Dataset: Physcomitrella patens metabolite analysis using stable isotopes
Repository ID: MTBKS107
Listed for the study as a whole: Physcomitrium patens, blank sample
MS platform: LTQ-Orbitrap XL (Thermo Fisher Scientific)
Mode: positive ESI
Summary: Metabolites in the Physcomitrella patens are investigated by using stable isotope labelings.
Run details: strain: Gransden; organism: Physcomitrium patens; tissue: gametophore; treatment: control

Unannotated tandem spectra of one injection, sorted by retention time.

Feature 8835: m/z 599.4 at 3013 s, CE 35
#1 221.0:215
#2 365.2:149
#3 366.1:130
#4 377.4:324
#5 378.2:283
#6 392.3:132
#7 418.3:184
#8 431.3:165
#9 432.4:305
#10 460.4:200
#11 507.8:120
#12 524.5:119
#13 541.5:169
#14 542.5:369
#15 558.4:145
#16 564.4:329
#17 581.9:610
#18 582.5:999

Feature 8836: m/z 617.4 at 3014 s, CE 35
#1 181.1:45
#2 221.2:95
#3 233.2:58
#4 299.5:51
#5 300.2:44
#6 339.4:68
#7 355.2:42
#8 365.4:68
#9 391.3:102
#10 525.3:182
#11 543.3:93
#12 563.4:48
#13 580.6:78
#14 581.2:329
#15 584.3:62
#16 598.8:563
#17 599.4:999
#18 600.3:50

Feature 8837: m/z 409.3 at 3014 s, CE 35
#1 145.1:96
#2 159.1:99
#3 173.2:123
#4 199.2:100
#5 201.2:292
#6 209.2:206
#7 211.2:146
#8 221.1:604
#9 229.2:138
#10 231.2:161
#11 287.3:341
#12 299.3:105
#13 300.2:935
#14 317.3:116
#15 335.2:184
#16 353.2:140
#17 373.3:183
#18 391.2:999

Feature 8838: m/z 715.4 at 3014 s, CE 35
#1 461.4:57
#2 535.3:83
#3 551.4:31
#4 553.4:999
#5 611.2:56
#6 661.5:42
#7 679.5:62
#8 697.3:130

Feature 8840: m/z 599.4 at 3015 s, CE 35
#1 209.2:165
#2 233.2:172
#3 299.3:111
#4 365.3:171
#5 377.2:272
#6 383.3:213
#7 391.3:108
#8 413.3:111
#9 417.4:151
#10 431.3:311
#11 459.4:114
#12 493.3:153
#13 499.4:115
#14 507.4:156
#15 541.5:133
#16 563.4:219
#17 581.3:999
#18 582.4:118

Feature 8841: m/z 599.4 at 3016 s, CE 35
#1 221.1:137
#2 233.4:130
#3 377.3:196
#4 378.2:339
#5 379.5:122
#6 417.4:122
#7 418.5:141
#8 431.4:219
#9 432.4:235
#10 460.3:111
#11 500.4:136
#12 508.4:216
#13 541.5:135
#14 542.5:258
#15 558.5:120
#16 564.4:271
#17 581.8:485
#18 582.5:999

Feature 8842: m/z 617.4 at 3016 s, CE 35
#1 221.2:117
#2 233.4:53
#3 300.2:61
#4 409.3:75
#5 413.3:55
#6 425.2:61
#7 515.2:55
#8 525.4:183
#9 543.5:115
#10 558.5:67
#11 559.3:65
#12 563.4:76
#13 571.4:62
#14 573.4:52
#15 580.4:78
#16 581.3:400
#17 598.7:767
#18 599.4:999

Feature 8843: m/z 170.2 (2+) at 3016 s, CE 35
#1 58.0:256
#2 59.0:376
#3 60.1:164
#4 140.6:100
#5 182.2:36
#6 210.3:38
#7 238.2:373
#8 239.3:41
#9 252.2:999
#10 253.3:144
#11 266.3:78
#12 280.3:289
#13 281.2:66
#14 282.2:40

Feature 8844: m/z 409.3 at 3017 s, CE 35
#1 159.1:71
#2 173.2:86
#3 191.2:69
#4 199.2:74
#5 201.2:221
#6 207.2:77
#7 209.2:151
#8 211.2:121
#9 221.2:420
#10 229.3:109
#11 231.2:94
#12 287.2:210
#13 299.4:108
#14 300.3:742
#15 301.3:87
#16 335.2:132
#17 373.3:132
#18 391.4:999

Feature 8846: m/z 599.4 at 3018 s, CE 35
#1 209.2:192
#2 221.3:157
#3 233.2:283
#4 249.3:147
#5 299.2:193
#6 365.3:244
#7 377.3:449
#8 383.3:254
#9 391.2:168
#10 417.2:208
#11 431.3:418
#12 493.2:225
#13 507.4:294
#14 541.4:193
#15 563.3:225
#16 580.7:207
#17 581.4:999
#18 582.4:210

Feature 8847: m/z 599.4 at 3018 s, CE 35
#1 209.2:92
#2 221.2:92
#3 233.1:101
#4 377.2:137
#5 378.3:184
#6 417.4:110
#7 431.2:100
#8 432.4:164
#9 460.4:118
#10 508.3:132
#11 541.4:113
#12 542.4:143
#13 558.5:161
#14 563.7:93
#15 564.5:135
#16 581.4:248
#17 582.4:999
#18 583.4:157

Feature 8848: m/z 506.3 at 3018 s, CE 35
#1 487.3:75
#2 488.4:266
#3 489.1:999

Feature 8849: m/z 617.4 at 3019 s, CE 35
#1 221.1:84
#2 233.2:57
#3 251.3:33
#4 295.1:43
#5 309.2:31
#6 339.0:36
#7 340.1:42
#8 381.2:34
#9 391.3:49
#10 413.5:55
#11 476.8:47
#12 525.2:145
#13 543.6:77
#14 559.5:34
#15 581.2:308
#16 598.5:368
#17 599.3:999
#18 600.3:61

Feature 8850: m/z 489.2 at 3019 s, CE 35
#1 157.1:80
#2 173.1:47
#3 185.1:103
#4 191.1:38
#5 203.1:70
#6 207.2:166
#7 209.2:236
#8 215.1:49
#9 229.1:343
#10 231.2:70
#11 233.1:93
#12 247.2:240
#13 263.2:110
#14 265.1:203
#15 293.1:700
#16 369.1:548
#17 383.1:999
#18 471.3:79

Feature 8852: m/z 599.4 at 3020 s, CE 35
#1 209.2:169
#2 221.1:138
#3 233.1:176
#4 273.2:115
#5 299.3:130
#6 365.2:160
#7 377.2:240
#8 383.3:162
#9 413.3:98
#10 417.4:139
#11 431.2:330
#12 493.2:172
#13 507.4:159
#14 523.4:107
#15 541.4:116
#16 563.4:164
#17 581.3:999
#18 582.5:160

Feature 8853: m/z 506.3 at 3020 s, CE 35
#1 487.5:72
#2 488.5:208
#3 489.1:999

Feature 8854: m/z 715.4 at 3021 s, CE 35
#1 443.5:35
#2 461.4:83
#3 535.4:80
#4 551.4:34
#5 553.4:999
#6 661.4:49
#7 679.4:78
#8 697.4:96

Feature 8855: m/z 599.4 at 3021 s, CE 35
#1 209.2:94
#2 221.2:113
#3 233.1:90
#4 377.3:178
#5 378.3:191
#6 417.4:82
#7 418.3:93
#8 432.2:172
#9 460.4:126
#10 508.4:98
#11 524.5:92
#12 542.4:162
#13 558.4:88
#14 563.7:90
#15 564.4:139
#16 581.4:162
#17 582.5:999
#18 583.3:601

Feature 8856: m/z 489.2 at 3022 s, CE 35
#1 157.2:67
#2 173.1:57
#3 185.1:98
#4 197.1:38
#5 203.2:66
#6 207.1:182
#7 209.2:222
#8 215.2:43
#9 229.2:355
#10 231.1:61
#11 233.1:101
#12 247.1:226
#13 263.1:104
#14 265.2:183
#15 293.1:690
#16 369.1:536
#17 383.2:999
#18 471.3:75

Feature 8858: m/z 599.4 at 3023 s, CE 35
#1 209.2:178
#2 233.2:176
#3 299.3:121
#4 365.2:143
#5 377.2:186
#6 383.4:179
#7 401.3:111
#8 413.4:117
#9 417.3:139
#10 431.2:304
#11 459.5:111
#12 493.3:127
#13 507.3:212
#14 541.5:136
#15 563.3:181
#16 581.3:999
#17 582.5:158
#18 583.4:174

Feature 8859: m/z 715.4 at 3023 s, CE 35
#1 461.5:69
#2 535.4:91
#3 553.4:999
#4 661.4:41
#5 679.4:71
#6 697.3:123

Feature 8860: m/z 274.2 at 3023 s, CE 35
#1 170.1:31
#2 196.1:999

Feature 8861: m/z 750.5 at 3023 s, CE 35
#1 280.3:116
#2 415.5:94
#3 523.7:166
#4 586.5:178
#5 587.6:999
#6 588.5:128
#7 663.2:135
#8 669.5:198
#9 680.2:93
#10 690.4:97
#11 691.5:137
#12 703.6:154
#13 714.6:195
#14 715.4:208
#15 718.3:103
#16 731.4:414
#17 732.3:378
#18 733.4:135

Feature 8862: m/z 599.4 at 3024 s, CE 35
#1 209.3:84
#2 221.3:81
#3 233.1:90
#4 301.2:77
#5 377.4:138
#6 378.3:163
#7 380.3:77
#8 431.4:114
#9 432.3:141
#10 460.5:98
#11 507.4:80
#12 508.4:109
#13 541.5:125
#14 542.5:160
#15 564.4:159
#16 581.4:226
#17 582.5:999
#18 583.4:751

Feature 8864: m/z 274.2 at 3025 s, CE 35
#1 170.2:32
#2 196.1:999
#3 197.1:123

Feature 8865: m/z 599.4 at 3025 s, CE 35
#1 209.2:167
#2 221.3:114
#3 233.2:109
#4 273.4:90
#5 299.3:146
#6 365.4:118
#7 377.2:298
#8 383.3:125
#9 413.3:100
#10 417.3:127
#11 431.2:274
#12 499.4:107
#13 507.2:165
#14 523.4:91
#15 541.5:145
#16 557.5:86
#17 563.4:247
#18 581.4:999

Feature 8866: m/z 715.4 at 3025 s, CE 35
#1 443.3:36
#2 461.5:78
#3 535.4:87
#4 553.4:999
#5 661.4:43
#6 679.4:74
#7 697.3:118

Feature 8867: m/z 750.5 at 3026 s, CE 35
#1 371.3:210
#2 577.2:172
#3 586.7:185
#4 587.6:999
#5 588.5:374
#6 609.3:222
#7 649.4:211
#8 663.3:381
#9 687.0:217
#10 689.4:276
#11 690.1:248
#12 704.3:405
#13 714.5:247
#14 715.4:334
#15 719.1:245
#16 731.5:592
#17 732.4:368
#18 733.4:592

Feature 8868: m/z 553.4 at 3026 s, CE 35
#1 311.3:31
#2 351.3:32
#3 363.4:41
#4 377.4:57
#5 425.4:57
#6 443.4:271
#7 461.4:688
#8 469.3:60
#9 479.4:149
#10 517.4:55
#11 525.3:33
#12 535.3:999

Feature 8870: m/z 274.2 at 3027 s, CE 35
#1 170.2:32
#2 196.1:999
#3 197.1:139
